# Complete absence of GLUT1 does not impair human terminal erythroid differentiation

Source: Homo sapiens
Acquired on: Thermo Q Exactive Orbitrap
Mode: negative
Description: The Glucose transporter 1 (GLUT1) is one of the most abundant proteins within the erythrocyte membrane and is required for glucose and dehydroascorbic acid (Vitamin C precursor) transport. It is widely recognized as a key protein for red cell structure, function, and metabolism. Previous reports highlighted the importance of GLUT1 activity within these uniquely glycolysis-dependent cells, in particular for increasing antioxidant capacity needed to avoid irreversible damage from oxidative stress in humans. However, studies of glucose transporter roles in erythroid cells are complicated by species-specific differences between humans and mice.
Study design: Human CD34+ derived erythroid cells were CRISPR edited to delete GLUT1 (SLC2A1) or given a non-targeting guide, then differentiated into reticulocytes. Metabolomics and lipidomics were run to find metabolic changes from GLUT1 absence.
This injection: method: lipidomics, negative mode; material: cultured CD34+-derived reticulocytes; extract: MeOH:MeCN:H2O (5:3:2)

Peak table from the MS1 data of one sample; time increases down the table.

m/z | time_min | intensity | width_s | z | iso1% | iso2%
803.492 | 2.68 | 3.5e4 | 12 | - | - | -
826.488 | 2.68 | 3.4e4 | 5 | - | - | -
197.906 | 2.68 | 3.1e4 | 17 | - | - | -
241.144 | 2.68 | 2.8e4 | 16 | - | - | -
675.187 | 2.68 | 2.6e4 | 10 | - | - | -
207.113 | 2.68 | 2.6e4 | 14 | - | - | -
968.193 | 2.68 | 2.2e4 | 8 | - | - | -
431.194 | 2.69 | 2.1e5 | 2 | - | - | -
432.192 | 2.69 | 2.0e5 | 2 | - | - | -
397.244 | 2.69 | 1.6e5 | 2 | - | - | -
594.378 | 2.69 | 1.6e5 | 3 | - | - | -
209.948 | 2.69 | 1.6e5 | 19 | - | - | -
361.247 | 2.69 | 1.5e5 | 2 | - | - | -
323.220 | 2.69 | 1.2e5 | 2 | - | - | -
697.431 | 2.69 | 1.2e5 | 2 | - | - | -
171.884 | 2.69 | 1.1e5 | 18 | - | - | -
413.222 | 2.69 | 1.1e5 | 2 | - | - | -
419.239 | 2.69 | 9.2e4 | 2 | - | - | -
669.459 | 2.69 | 8.6e4 | 3 | - | - | -
247.892 | 2.69 | 7.3e4 | 20 | - | - | -
266.928 | 2.69 | 7.3e4 | 2 | - | - | -
634.409 | 2.69 | 7.0e4 | 7 | - | - | -
355.158 | 2.69 | 6.8e4 | 2 | - | - | -
933.536 | 2.69 | 6.7e4 | 12 | 1 | 43 | -
223.134 | 2.69 | 5.6e4 | 123 | - | - | -
933.588 | 2.69 | 4.8e4 | 15 | - | - | -
620.357 | 2.69 | 4.7e4 | 3 | - | - | -
748.476 | 2.69 | 4.7e4 | 4 | - | - | -
351.220 | 2.69 | 4.4e4 | 2 | - | - | -
912.561 | 2.69 | 4.3e4 | 10 | - | - | -
327.254 | 2.69 | 3.8e4 | 5 | - | - | -
211.946 | 2.69 | 3.2e4 | 5 | - | - | -
243.160 | 2.69 | 3.1e4 | 19 | - | - | -
931.574 | 2.69 | 3.1e4 | 11 | - | - | -
187.133 | 2.69 | 3.0e4 | 5 | - | - | -
216.124 | 2.69 | 2.7e4 | 14 | - | - | -
180.102 | 2.69 | 2.5e4 | 76 | - | - | -
170.832 | 2.69 | 2.5e4 | 8 | - | - | -
197.118 | 2.69 | 2.4e4 | 5 | - | - | -
762.493 | 2.69 | 2.4e4 | 6 | - | - | -
